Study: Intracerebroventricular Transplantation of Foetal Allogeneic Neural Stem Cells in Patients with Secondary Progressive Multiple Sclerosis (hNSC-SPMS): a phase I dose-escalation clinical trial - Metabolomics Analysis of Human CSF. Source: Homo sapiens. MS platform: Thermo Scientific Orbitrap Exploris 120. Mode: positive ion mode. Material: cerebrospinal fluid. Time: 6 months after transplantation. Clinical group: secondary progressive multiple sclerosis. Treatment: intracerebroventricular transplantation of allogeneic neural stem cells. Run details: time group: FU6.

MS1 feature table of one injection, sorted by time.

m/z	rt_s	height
423.1991	133	5.2e5
167.1251	133	4.7e5
87.0918	133	3.1e5
110.0714	133	2.3e5
97.0762	133	1.4e5
112.0871	133	1.3e5
125.0710	133	9.8e4
416.0700	133	6.5e4
103.0868	133	5.3e4
166.0975	133	4.8e4
413.2875	133	5.1e5
373.2949	133	8.4e4
283.2632	133	4.5e4
284.9101	133	3.8e4
930.2266	133	1.3e5
201.1850	133	1.1e5
780.2285	133	7.5e4
251.1643	133	6.2e4
298.3469	133	6.2e4
172.9563	133	6.1e4
209.9460	133	5.5e4
343.2666	133	4.0e4
804.2647	133	4.0e4
114.0735	133	6.2e5
167.0554	133	2.7e5
304.8943	133	2.6e5
149.0449	133	1.9e5
190.0714	133	1.4e5
929.2259	133	1.4e5
926.2702	133	8.0e4
189.0917	133	7.8e4
90.0084	133	7.8e4
797.1623	133	7.6e4
195.9934	133	7.5e4
323.1466	133	4.4e4
383.2592	133	4.4e4
83.0605	134	4.7e5
179.1067	134	2.3e5
137.1325	134	2.0e5
101.0711	134	1.7e5
305.1723	134	1.5e5
611.1850	134	5.0e4
196.1696	134	3.9e4
397.8345	134	3.8e4
372.8818	134	9.4e4
379.1882	134	4.2e4
360.2148	134	4.6e4
110.5219	134	4.0e5
559.1317	134	3.8e5
369.2612	134	3.3e5
435.1779	134	2.5e5
329.2686	134	1.3e5
353.2299	134	1.3e5
411.2719	134	9.4e4
333.0651	134	6.5e4
786.1834	134	5.2e4
799.1605	134	4.6e4
371.2771	134	4.6e4
183.1743	134	4.1e4
278.2090	134	3.9e4
451.2093	135	5.2e5
212.2009	135	3.6e5
423.1991	135	1.8e5
429.2274	135	9.6e4
610.1846	135	9.4e4
446.2538	135	8.8e4
503.0871	135	6.7e4
205.0171	135	1.1e5
251.2006	135	3.9e4
281.1384	135	3.5e5
505.0869	135	1.5e5
243.0838	135	8.1e4
235.1329	136	2.3e5
371.3268	136	7.7e4
135.0030	136	3.9e5
257.1148	136	3.3e5
159.9692	136	2.6e5
369.0124	136	2.0e5
180.9898	136	1.7e5
140.0683	136	1.3e5
186.9810	136	1.1e5
181.9882	136	9.5e4
410.0155	136	9.0e4
833.6510	136	7.5e4
139.9633	136	5.9e4
393.3088	136	5.7e4
807.6355	136	4.2e4
780.5522	136	3.8e4
783.5717	136	3.8e4
224.0633	136	7.0e5
299.0794	136	6.1e5
299.0618	136	5.9e5
281.0511	136	3.2e5
338.0739	136	2.8e5
322.0777	136	2.2e5
339.0719	136	2.1e5
332.1197	136	1.9e5
315.0931	136	1.7e5
390.9943	136	1.5e5
300.0609	136	1.3e5
